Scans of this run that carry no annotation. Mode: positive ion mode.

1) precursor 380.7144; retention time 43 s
strong (>30%): 252.072
medium (5-30%): 136.061 162.076 188.057 192.051 206.067 234.061
weak (<5%): 148.063

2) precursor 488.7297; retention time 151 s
strong (>30%): 120.081 255.145
medium (5-30%): 121.084 129.065 175.118 177.103 205.097 272.173 276.135 288.081 326.183 343.209 359.122 458.235
weak (<5%): 158.091 173.056 191.118 344.213

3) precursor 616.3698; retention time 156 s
strong (>30%): 171.147 228.136 327.202 475.990 477.987 540.009 558.018
medium (5-30%): 129.103 173.094 199.141 200.140 229.142 291.940 331.955 393.975 398.276 413.981 455.989

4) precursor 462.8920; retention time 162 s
strong (>30%): 110.072 120.081 156.077
medium (5-30%): 70.067 129.102 141.101 169.099 229.155 235.117 247.132 255.147 278.125 284.121 296.136 326.185 405.202 423.238 433.196

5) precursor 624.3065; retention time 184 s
strong (>30%): 622.033
medium (5-30%): 540.010
weak (<5%): 102.056 132.103 136.076 203.140 337.200 422.217 475.998 477.993 493.255 521.737 558.021 622.302

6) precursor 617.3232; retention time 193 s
strong (>30%): 86.098 231.062 344.149 415.187 540.011
medium (5-30%): 132.101 136.077 143.082 203.067 203.141 249.162 316.154 345.151 393.973 455.991 477.994 486.225 558.019

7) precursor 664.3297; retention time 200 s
strong (>30%): 173.129 226.157 520.280
medium (5-30%): 128.108 129.103 136.076 174.132 201.124 245.079 277.120 316.152 328.116 346.126 355.200 423.225 491.181 521.284 619.348

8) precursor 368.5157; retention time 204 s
strong (>30%): 148.076 166.087
medium (5-30%): 84.083 86.098 106.064 110.070 120.082 129.103 167.093 228.033 273.162
weak (<5%): 166.049 200.037 208.077 209.093 224.203 225.099 338.182

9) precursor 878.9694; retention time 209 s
strong (>30%): 183.149 211.145 740.896 741.396 741.897
medium (5-30%): 136.076 180.098 249.162 260.195 277.156 282.184 303.172 375.222 585.366 686.814 687.320 732.884 878.966

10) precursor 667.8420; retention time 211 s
strong (>30%): 155.081 199.109 226.118 227.104 357.215 358.200
medium (5-30%): 70.067 86.098 127.087 132.101 185.165 186.089 203.139 213.161 243.133 459.247 494.249 522.246

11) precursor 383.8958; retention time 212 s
strong (>30%): 180.102
medium (5-30%): 124.076 181.105 220.134 237.161 303.170
weak (<5%): 107.050 120.080 138.092

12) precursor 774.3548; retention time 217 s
strong (>30%): 273.072 388.100 473.188 501.184 572.221
medium (5-30%): 86.097 158.045 203.067 203.137 231.061 342.095 360.106 370.087 389.103 455.181 502.190 573.228 643.259

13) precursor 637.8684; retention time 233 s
strong (>30%): 199.181 227.176 536.237 537.239
medium (5-30%): 86.097 136.076 171.149 175.119 199.144 213.160 228.178 256.145 284.141 326.246 344.183 538.238 542.252 590.306

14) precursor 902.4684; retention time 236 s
strong (>30%): 357.214
medium (5-30%): 155.082 171.113 226.119 258.109 286.141 358.217 371.195 470.264 667.823 837.426 902.470
weak (<5%): 203.138 329.185 442.238 442.264 541.301 836.919

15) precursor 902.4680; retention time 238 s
strong (>30%): 357.214
medium (5-30%): 155.082 171.112 198.125 226.119 286.141 321.183 329.185 334.176 337.254 358.219 442.270 462.260 470.264 480.275 554.251 724.864 726.856

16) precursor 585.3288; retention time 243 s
strong (>30%): 343.166 582.323 582.828
medium (5-30%): 86.099 120.082 129.101 132.102 155.080 173.130 183.110 201.123 219.136 228.136 229.156 284.124 344.174 397.205 583.327

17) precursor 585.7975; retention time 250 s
strong (>30%): 343.167
medium (5-30%): 155.081 159.092 185.093 187.073 201.123 216.098 229.156 286.178 300.121 466.237
weak (<5%): 86.097 114.055 120.081 127.088 298.123 402.179 413.203

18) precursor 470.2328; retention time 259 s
strong (>30%): 345.146
medium (5-30%): 253.196 271.204 289.216 346.149
weak (<5%): 86.096 95.087 111.044 126.021 145.101 149.099 180.103 189.128 227.144 254.203 255.209 450.293 468.270

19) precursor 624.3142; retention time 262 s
strong (>30%): 622.033
medium (5-30%): 540.010
weak (<5%): 393.972 475.996 477.992 558.019

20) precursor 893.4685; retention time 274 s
strong (>30%): 355.265 373.276
medium (5-30%): 226.120 356.269 371.261 374.280 389.270 391.287
weak (<5%): 120.080 137.059 261.184 311.211 349.202 372.270 375.284 566.782 728.056 893.482

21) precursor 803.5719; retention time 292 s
strong (>30%): 341.249 359.260
medium (5-30%): 323.238 342.252 355.264 360.263 373.275
weak (<5%): 343.256 356.269 374.278 377.270 412.308

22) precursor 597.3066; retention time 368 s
strong (>30%): 337.275 338.278
medium (5-30%): 95.089 133.096 151.074 155.011 261.039 263.238 317.066 595.339
weak (<5%): 109.100 126.022 149.132 335.077 339.286 425.297 462.272 594.343

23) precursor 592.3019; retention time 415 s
strong (>30%): 301.156 442.232 592.301
medium (5-30%): 180.101 302.155 303.171 443.238 444.235 460.239 461.251 466.234
weak (<5%): 181.102 299.136 462.249 475.210 589.358 590.304 590.357

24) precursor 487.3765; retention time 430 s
strong (>30%): 485.360 487.376
medium (5-30%): 113.000 313.271 484.353 485.281

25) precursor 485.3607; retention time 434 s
strong (>30%): 485.360
medium (5-30%): 98.985 155.010 303.188 341.307 445.274 483.329
weak (<5%): 155.082 285.177 449.288

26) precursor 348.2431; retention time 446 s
strong (>30%): 311.190 329.200
medium (5-30%): 112.028 131.002 149.011 167.022 223.050 230.135 293.179 312.195 330.205
weak (<5%): 83.085 95.085 121.101 135.116 237.219 294.181 311.259

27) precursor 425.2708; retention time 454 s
strong (>30%): 281.137 309.131 365.193 423.306
medium (5-30%): 337.197 366.202 383.206

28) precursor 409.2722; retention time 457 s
strong (>30%): 113.000 151.075 169.025
medium (5-30%): 131.007 149.098 152.079 153.080 191.106 329.207 343.195
weak (<5%): 123.084

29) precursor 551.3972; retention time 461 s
strong (>30%): 197.120 206.125 337.205 374.258 374.761
medium (5-30%): 95.086 131.001 149.011 167.022 243.144 263.237 319.195 337.275 338.208 355.216 369.337 375.260 393.231

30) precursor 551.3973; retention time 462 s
strong (>30%): 337.205 369.337
medium (5-30%): 131.002 149.012 155.010 173.020 197.118 206.125 243.141 263.240 319.196 338.211 370.342 374.258 374.760 375.260 382.333
weak (<5%): 88.039

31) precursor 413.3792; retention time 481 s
strong (>30%): 149.097 189.126
medium (5-30%): 150.099 175.108 190.131 203.143
weak (<5%): 112.998 174.103

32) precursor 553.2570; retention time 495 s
strong (>30%): 553.257
medium (5-30%): 155.008 419.179 550.629 551.353 551.632

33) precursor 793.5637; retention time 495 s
strong (>30%): 793.565

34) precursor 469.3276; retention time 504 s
strong (>30%): 187.037
medium (5-30%): 188.039 205.047 469.330
weak (<5%): 155.014 319.261 341.304

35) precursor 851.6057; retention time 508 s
strong (>30%): 851.609
weak (<5%): 173.152 174.159 471.378

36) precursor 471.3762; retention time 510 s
strong (>30%): 187.036 471.376
medium (5-30%): 469.330

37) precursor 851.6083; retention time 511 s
strong (>30%): 851.608
weak (<5%): 173.156 381.295 406.331 471.379 849.508

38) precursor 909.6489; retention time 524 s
strong (>30%): 909.649

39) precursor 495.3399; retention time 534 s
strong (>30%): 495.340
weak (<5%): 494.560

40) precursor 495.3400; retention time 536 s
strong (>30%): 495.340
weak (<5%): 494.569 495.272

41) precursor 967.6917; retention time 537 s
strong (>30%): 967.690
weak (<5%): 115.112

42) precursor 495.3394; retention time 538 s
strong (>30%): 495.340
weak (<5%): 494.566

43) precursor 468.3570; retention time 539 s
strong (>30%): 468.358
medium (5-30%): 186.063 305.280 306.286

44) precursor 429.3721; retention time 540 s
strong (>30%): 165.090
medium (5-30%): 137.094 163.075 166.093
weak (<5%): 205.121

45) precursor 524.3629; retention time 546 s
strong (>30%): 524.360
medium (5-30%): 522.597

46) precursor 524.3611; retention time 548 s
strong (>30%): 524.361
weak (<5%): 522.596

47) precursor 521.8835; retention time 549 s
strong (>30%): 173.154

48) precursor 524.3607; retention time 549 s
strong (>30%): 524.360
weak (<5%): 173.153 522.595

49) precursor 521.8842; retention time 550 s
strong (>30%): 115.110 173.152

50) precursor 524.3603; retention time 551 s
strong (>30%): 524.361
weak (<5%): 522.602

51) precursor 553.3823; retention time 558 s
strong (>30%): 553.382
medium (5-30%): 550.628 551.632
weak (<5%): 551.323

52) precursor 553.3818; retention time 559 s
strong (>30%): 553.381
medium (5-30%): 550.629 551.628
weak (<5%): 115.112 298.347 495.297 551.329

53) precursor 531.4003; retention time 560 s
strong (>30%): 361.193 417.255 495.302
medium (5-30%): 99.082 117.089 305.128 362.195 418.258 473.318 474.322
weak (<5%): 175.131 249.066 306.134

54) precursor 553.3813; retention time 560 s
strong (>30%): 553.381
weak (<5%): 173.155 550.628 551.632

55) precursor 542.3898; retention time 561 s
strong (>30%): 115.111 173.154 311.217
medium (5-30%): 117.090 174.157 231.197 233.171 255.153 369.262 371.241 387.268 427.299 429.280 445.313 446.310 485.341 487.325 503.359

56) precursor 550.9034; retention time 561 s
strong (>30%): 115.113 173.152 174.159 298.342 369.260 447.296
medium (5-30%): 175.133 313.197 505.334

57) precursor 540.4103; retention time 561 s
strong (>30%): 115.112 117.091 173.153 369.261 429.282
medium (5-30%): 174.158 231.193 282.277 311.217 313.196 371.239 387.273 427.305 430.284 445.316 485.345 487.326 503.355

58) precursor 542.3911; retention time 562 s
strong (>30%): 115.112 173.153
medium (5-30%): 116.116 117.090 174.155 231.191 311.218 313.197 369.262 371.242 372.245 387.269 427.301 429.281 445.308 485.345 487.322 503.351

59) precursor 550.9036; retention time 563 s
strong (>30%): 115.111 173.153
medium (5-30%): 494.001

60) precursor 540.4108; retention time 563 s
strong (>30%): 115.111 173.152
medium (5-30%): 117.090 174.155 231.192 233.178 282.278 311.219 369.258 370.263 371.240 387.271 427.300 429.282 445.315 485.345 487.321 503.358

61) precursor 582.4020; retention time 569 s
strong (>30%): 582.401
weak (<5%): 582.479

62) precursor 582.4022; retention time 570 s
strong (>30%): 582.403
weak (<5%): 115.111 173.156 505.338

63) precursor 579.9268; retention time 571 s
strong (>30%): 115.113 173.154

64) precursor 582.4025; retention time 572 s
strong (>30%): 582.402

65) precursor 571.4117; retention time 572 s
strong (>30%): 115.112 117.091 173.153 371.241
medium (5-30%): 81.031 174.156 231.193 311.218 313.205 369.259 387.270 427.305 429.285 445.312 485.346 487.323 503.357 543.389

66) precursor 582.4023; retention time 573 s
strong (>30%): 582.403
weak (<5%): 173.154

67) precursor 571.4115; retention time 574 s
strong (>30%): 115.112 173.154
medium (5-30%): 81.033 117.090 174.156 231.195 255.158 311.218 369.258 371.241 387.275 427.303 429.282 445.312 485.345 487.324 503.356 543.384

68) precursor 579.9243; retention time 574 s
strong (>30%): 173.153 429.282
medium (5-30%): 115.111 117.090 164.921 231.196 369.260 371.237 387.275 427.301 447.291 559.466

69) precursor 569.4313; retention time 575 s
strong (>30%): 115.111 117.090 173.153 369.260 429.282
medium (5-30%): 231.195 282.282 283.281 310.309 311.219 311.314 371.240 387.273 427.303 445.315 487.321 503.356 543.385

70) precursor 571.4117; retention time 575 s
strong (>30%): 115.112 117.091 173.153
medium (5-30%): 81.032 174.157 231.193 311.218 369.260 370.259 371.239 387.272 427.305 429.284 445.310 485.339 487.322 503.357 543.387

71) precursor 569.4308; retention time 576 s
strong (>30%): 115.111 173.152
medium (5-30%): 117.090 231.193 282.279 283.282 310.310 311.220 311.313 369.263 371.240 387.270 427.301 429.279 485.342 487.326 503.354 543.384

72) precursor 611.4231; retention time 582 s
strong (>30%): 611.424
weak (<5%): 609.453

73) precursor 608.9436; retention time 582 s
strong (>30%): 495.269 607.425

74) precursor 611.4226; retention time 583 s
strong (>30%): 611.423
weak (<5%): 609.452

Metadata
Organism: Mus musculus
MS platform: impact
Preparation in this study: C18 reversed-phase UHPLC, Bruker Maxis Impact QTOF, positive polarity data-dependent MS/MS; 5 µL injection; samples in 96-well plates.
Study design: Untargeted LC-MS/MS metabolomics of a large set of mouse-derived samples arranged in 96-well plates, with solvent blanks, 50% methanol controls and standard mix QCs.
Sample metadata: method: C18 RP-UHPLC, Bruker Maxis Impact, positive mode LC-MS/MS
